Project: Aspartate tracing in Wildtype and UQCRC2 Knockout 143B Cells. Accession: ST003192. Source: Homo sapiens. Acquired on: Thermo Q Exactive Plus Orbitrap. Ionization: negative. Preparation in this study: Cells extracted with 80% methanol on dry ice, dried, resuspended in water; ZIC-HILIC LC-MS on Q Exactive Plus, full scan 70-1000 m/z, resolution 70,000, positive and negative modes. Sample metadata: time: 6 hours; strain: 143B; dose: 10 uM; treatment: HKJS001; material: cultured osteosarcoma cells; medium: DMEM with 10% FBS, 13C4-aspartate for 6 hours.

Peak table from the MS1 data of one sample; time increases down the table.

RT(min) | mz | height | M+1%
1.69 | 856.606 | 6.8e4 | 72
1.69 | 796.561 | 5.9e4 | -
1.69 | 108.020 | 5.8e4 | -
1.69 | 342.191 | 5.7e4 | -
1.69 | 125.899 | 5.3e4 | -
1.69 | 297.170 | 5.1e4 | -
1.69 | 874.617 | 4.6e4 | -
1.69 | 781.580 | 4.4e4 | -
1.69 | 898.615 | 4.4e4 | -
1.69 | 313.238 | 4.4e4 | -
1.69 | 283.146 | 3.8e4 | -
1.69 | 306.207 | 3.6e4 | -
1.69 | 281.121 | 3.1e4 | -
1.69 | 272.231 | 2.9e4 | -
1.69 | 293.142 | 2.9e4 | -
1.69 | 267.143 | 2.8e4 | -
1.69 | 882.621 | 2.8e4 | -
1.69 | 134.046 | 2.6e4 | -
1.69 | 184.097 | 2.4e4 | -
1.69 | 249.152 | 5.5e4 | -
1.69 | 311.150 | 5.2e4 | -
1.71 | 132.055 | 2.2e5 | -
1.71 | 145.050 | 1.4e5 | -
1.71 | 91.029 | 1.1e5 | -
1.71 | 849.605 | 1.1e5 | 33
1.71 | 120.055 | 9.1e4 | -
1.71 | 277.144 | 7.3e4 | 17
1.71 | 834.585 | 5.9e4 | 54
1.71 | 136.039 | 3.9e4 | -
1.71 | 239.128 | 3.6e4 | -
1.71 | 599.319 | 2.7e4 | -
1.71 | 255.160 | 2.6e4 | -
1.71 | 241.144 | 4.2e4 | -
1.71 | 285.134 | 4.1e4 | -
1.71 | 647.465 | 3.8e4 | -
1.71 | 299.201 | 2.8e4 | -
1.71 | 357.149 | 2.8e4 | -
1.71 | 313.129 | 2.8e4 | -
1.71 | 524.299 | 2.3e4 | -
1.73 | 271.227 | 1.3e5 | -
1.73 | 807.595 | 1.3e5 | -
1.73 | 252.073 | 8.2e4 | -
1.73 | 362.145 | 3.7e4 | -
1.73 | 255.123 | 3.4e4 | -
1.73 | 378.166 | 3.0e4 | -
1.73 | 223.133 | 2.8e4 | -
1.73 | 251.165 | 2.8e4 | -
1.73 | 414.213 | 2.8e4 | -
1.73 | 522.283 | 2.7e4 | -
1.73 | 165.091 | 2.6e4 | -
1.74 | 236.096 | 1.9e5 | 10
1.74 | 248.079 | 5.7e4 | -
1.74 | 283.191 | 4.8e4 | -
1.74 | 299.026 | 4.3e4 | -
1.74 | 582.341 | 3.8e4 | 28
1.76 | 848.600 | 2.2e5 | -
1.76 | 195.138 | 5.9e4 | -
1.76 | 285.206 | 5.0e4 | -
1.76 | 225.149 | 4.8e4 | -
1.76 | 780.539 | 2.9e4 | -
1.76 | 97.064 | 2.8e4 | -
1.76 | 263.141 | 2.5e4 | -
1.76 | 251.128 | 2.5e4 | -
1.76 | 267.160 | 2.4e4 | -
1.76 | 187.106 | 2.3e4 | -
1.76 | 409.235 | 4.2e4 | -
1.76 | 685.516 | 2.4e4 | -
1.78 | 780.576 | 1.2e5 | -
1.78 | 157.115 | 7.4e4 | -
1.78 | 353.048 | 5.3e4 | -
1.78 | 808.603 | 4.4e4 | -
1.78 | 143.914 | 4.2e4 | -
1.78 | 125.898 | 4.2e4 | -
1.78 | 88.002 | 3.6e4 | -
1.78 | 241.071 | 2.7e4 | -
1.78 | 315.253 | 2.6e4 | -
1.78 | 299.186 | 2.5e4 | -
1.78 | 126.091 | 2.5e4 | -
1.78 | 248.581 | 2.4e4 | -
1.78 | 237.149 | 2.3e4 | -
1.79 | 557.328 | 2.5e4 | -
1.81 | 249.149 | 6.7e4 | -
1.81 | 243.196 | 4.6e4 | -
1.81 | 253.123 | 3.4e4 | -
1.81 | 214.188 | 3.1e4 | -
1.81 | 768.552 | 3.1e4 | -
1.81 | 162.892 | 2.6e4 | -
1.81 | 253.144 | 1.5e5 | 16
1.81 | 659.501 | 2.9e4 | -
1.81 | 480.309 | 2.3e4 | -
1.83 | 209.154 | 1.4e5 | -
1.83 | 211.133 | 1.0e5 | -
1.83 | 871.655 | 3.1e4 | -
1.83 | 115.002 | 2.8e4 | -
1.83 | 365.117 | 2.4e4 | -
1.84 | 556.325 | 8.0e4 | -
1.84 | 236.078 | 4.0e4 | -
1.85 | 157.115 | 8.8e4 | -
1.85 | 329.190 | 7.6e4 | 21
1.85 | 207.138 | 5.2e4 | -
1.85 | 188.110 | 5.0e4 | -
1.85 | 125.899 | 4.4e4 | -
1.85 | 179.070 | 3.2e4 | -
1.85 | 167.036 | 3.2e4 | -
1.85 | 119.034 | 2.9e4 | -
1.85 | 99.019 | 2.7e4 | -
1.85 | 230.985 | 2.6e4 | -
1.85 | 156.110 | 2.5e4 | -
1.85 | 270.207 | 2.5e4 | -
1.85 | 198.113 | 2.4e4 | -
1.85 | 225.112 | 2.3e4 | -
1.88 | 365.139 | 6.6e4 | -
1.88 | 166.039 | 5.8e4 | -
1.88 | 133.064 | 4.1e4 | -
1.88 | 875.681 | 3.1e4 | -
1.88 | 121.064 | 2.5e4 | -
1.88 | 834.622 | 2.5e4 | -
1.88 | 287.222 | 4.2e4 | 22
1.90 | 149.008 | 7.8e4 | -
1.90 | 157.128 | 7.7e4 | -
1.90 | 117.033 | 6.7e4 | -
1.90 | 96.976 | 2.5e4 | -
1.90 | 229.180 | 2.3e4 | -
1.91 | 667.190 | 3.2e4 | 44
1.93 | 873.670 | 1.0e5 | -
1.93 | 157.115 | 7.6e4 | -
1.93 | 273.134 | 4.7e4 | 14
1.93 | 177.091 | 4.0e4 | -
1.93 | 102.063 | 2.8e4 | -
1.93 | 90.932 | 2.7e4 | -
1.93 | 215.164 | 2.3e4 | -
1.93 | 396.086 | 2.3e4 | -
1.95 | 74.005 | 7.1e4 | -
1.95 | 269.175 | 3.5e4 | -
1.95 | 197.807 | 2.4e4 | -
1.98 | 157.129 | 7.9e4 | -
1.98 | 874.673 | 5.8e4 | -
1.98 | 358.187 | 3.4e4 | -
1.98 | 180.991 | 3.3e4 | -
1.98 | 142.094 | 3.3e4 | -
1.98 | 84.989 | 3.2e4 | -
1.98 | 349.144 | 2.4e4 | -
2.00 | 108.020 | 5.1e4 | -
2.00 | 125.899 | 5.0e4 | -
2.00 | 163.075 | 4.7e4 | -
2.00 | 343.131 | 3.2e4 | 23
2.00 | 226.180 | 3.1e4 | -
2.00 | 885.549 | 2.8e4 | -
2.00 | 105.988 | 2.5e4 | -
2.00 | 150.055 | 2.3e4 | -
2.02 | 391.285 | 1.6e5 | 27
2.02 | 225.007 | 6.8e4 | -
2.02 | 307.112 | 4.4e4 | -
2.02 | 162.957 | 3.9e4 | -
2.02 | 255.101 | 2.9e4 | -
2.05 | 148.050 | 4.2e4 | -
2.05 | 116.933 | 3.4e4 | -
2.05 | 164.107 | 2.8e4 | -
2.05 | 187.107 | 2.5e4 | -
2.05 | 765.573 | 2.5e4 | -
2.05 | 96.976 | 2.4e4 | -
2.07 | 120.055 | 5.5e4 | -
2.07 | 187.006 | 4.3e4 | -
2.07 | 201.149 | 3.0e4 | -
2.07 | 120.044 | 2.9e4 | -
2.07 | 139.111 | 2.6e4 | -
2.07 | 124.050 | 2.5e4 | -
2.10 | 157.115 | 8.7e4 | -
2.10 | 105.033 | 3.9e4 | -
2.10 | 98.948 | 3.5e4 | -
2.10 | 184.097 | 3.1e4 | -
2.10 | 834.623 | 2.9e4 | -
2.10 | 144.065 | 2.8e4 | -
2.10 | 130.991 | 2.6e4 | -
2.12 | 125.899 | 4.9e4 | -
2.12 | 291.145 | 4.3e4 | -
2.12 | 153.054 | 3.4e4 | -
2.12 | 126.091 | 2.9e4 | -
2.15 | 228.160 | 6.7e4 | -
2.15 | 152.070 | 4.3e4 | -
2.15 | 390.170 | 3.2e4 | -
2.15 | 431.228 | 3.1e4 | -
2.15 | 139.039 | 2.8e4 | -
2.15 | 157.186 | 2.3e4 | -
2.15 | 255.114 | 7.9e4 | 19
2.15 | 458.203 | 2.5e4 | -
2.15 | 279.127 | 2.3e4 | -
2.17 | 107.035 | 1.7e5 | -
2.17 | 107.049 | 1.5e5 | -
2.17 | 300.181 | 1.1e5 | 14
2.17 | 157.115 | 7.7e4 | -
2.17 | 108.020 | 5.1e4 | -
2.17 | 163.060 | 4.3e4 | -
2.17 | 82.040 | 3.0e4 | -
2.17 | 301.121 | 2.6e4 | -
2.17 | 348.121 | 2.4e4 | -
2.19 | 112.984 | 1.9e5 | -
2.19 | 215.092 | 4.7e4 | -
2.19 | 149.059 | 3.6e4 | -
2.19 | 156.110 | 3.1e4 | -
